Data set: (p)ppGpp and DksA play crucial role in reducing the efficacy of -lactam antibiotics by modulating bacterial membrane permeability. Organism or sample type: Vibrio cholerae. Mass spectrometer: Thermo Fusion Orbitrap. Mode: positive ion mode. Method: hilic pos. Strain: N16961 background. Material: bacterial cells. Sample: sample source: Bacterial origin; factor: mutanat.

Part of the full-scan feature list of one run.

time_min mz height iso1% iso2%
18.60 352.762 6.0e3 - -
18.60 113.060 5.6e3 - -
18.63 94.930 5.6e4 - -
18.63 145.097 5.3e3 - -
18.66 195.123 1.3e4 - -
18.66 89.060 1.2e4 - -
18.66 283.263 6.5e3 - -
18.66 195.088 5.7e3 - -
18.66 611.185 5.7e3 - -
18.66 334.865 5.2e3 - -
18.68 152.128 1.2e4 - -
18.68 485.074 7.0e3 - -
18.68 467.141 6.6e3 - -
18.68 170.154 6.0e3 - -
18.68 170.118 5.8e3 - -
18.68 137.107 5.6e3 - -
18.71 111.081 9.2e3 - -
18.74 215.164 9.3e3 - -
18.74 114.055 6.3e3 - -
18.74 95.086 5.2e3 - -
18.77 219.018 1.4e4 - -
18.77 133.086 1.1e4 - -
18.77 127.087 5.6e3 - -
18.80 263.249 9.5e3 - -
18.80 143.082 5.8e3 - -
18.80 235.190 5.3e3 - -
18.83 104.079 5.3e3 - -
18.86 131.082 1.9e4 - -
18.86 104.071 1.1e4 - -
18.86 268.831 1.1e4 - -
18.86 134.081 8.7e3 - -
18.86 127.075 6.6e3 - -
18.86 142.086 6.5e3 - -
18.86 129.091 5.3e3 - -
18.89 195.123 1.3e4 - -
18.89 115.075 1.2e4 - -
18.89 394.290 6.2e3 - -
18.89 84.045 5.8e3 - -
18.89 98.919 5.4e3 - -
18.92 123.055 3.9e4 - -
18.92 174.112 7.0e3 - -
18.92 144.066 6.6e3 - -
18.92 246.790 6.4e3 - -
18.92 177.112 6.1e3 - -
18.92 368.862 5.6e3 - -
18.92 466.149 5.5e3 - -
18.95 136.076 9.6e3 - -
18.95 429.089 8.6e3 - -
18.95 160.046 7.7e3 - -
18.95 239.201 5.8e3 - -
18.95 274.827 5.8e3 - -
18.95 98.060 5.4e3 - -
19.01 195.123 1.4e4 - -
19.01 159.113 1.1e4 - -
19.04 484.076 5.2e3 - -
19.07 180.159 1.4e4 - -
19.07 176.093 7.2e3 - -
19.07 388.720 5.8e3 - -
19.10 195.123 1.4e4 - -
19.10 448.117 6.8e3 - -
19.13 266.839 6.5e3 - -
19.13 332.811 5.2e3 - -
19.16 297.217 2.7e4 20 -
19.16 126.055 6.6e3 - -
19.16 572.677 5.6e3 - -
19.19 146.081 1.0e4 - -
19.19 109.101 6.5e3 - -
19.19 200.128 6.4e3 - -
19.19 101.071 5.8e3 - -
19.19 168.123 5.5e3 - -
19.22 263.249 9.8e3 - -
19.22 408.723 6.3e3 - -
19.25 166.086 1.4e4 - -
19.25 75.055 1.0e4 - -
19.25 372.830 6.8e3 - -
19.28 113.071 7.6e3 - -
19.28 484.653 5.6e3 - -
19.28 237.185 5.4e3 - -
19.31 271.227 1.5e4 - -
19.31 272.222 9.4e3 - -
19.34 151.097 1.5e4 - -
19.34 295.227 8.7e3 - -
19.34 282.279 7.9e3 - -
19.36 337.214 6.4e3 - -
19.36 440.268 6.2e3 - -
19.36 684.203 5.7e3 - -
19.36 394.290 5.5e3 - -
19.39 299.258 2.3e4 - -
19.39 375.079 1.2e4 - -
19.39 195.123 1.2e4 - -
19.39 416.268 9.2e3 - -
19.39 460.294 7.4e3 - -
19.42 389.095 3.6e4 - -
19.42 463.028 1.4e4 - -
19.42 373.121 1.4e4 - -
19.45 403.111 3.3e4 - -
19.45 387.137 1.3e4 - -
19.45 477.043 1.0e4 - -
19.45 227.175 5.4e3 - -
19.48 194.118 4.3e4 - -
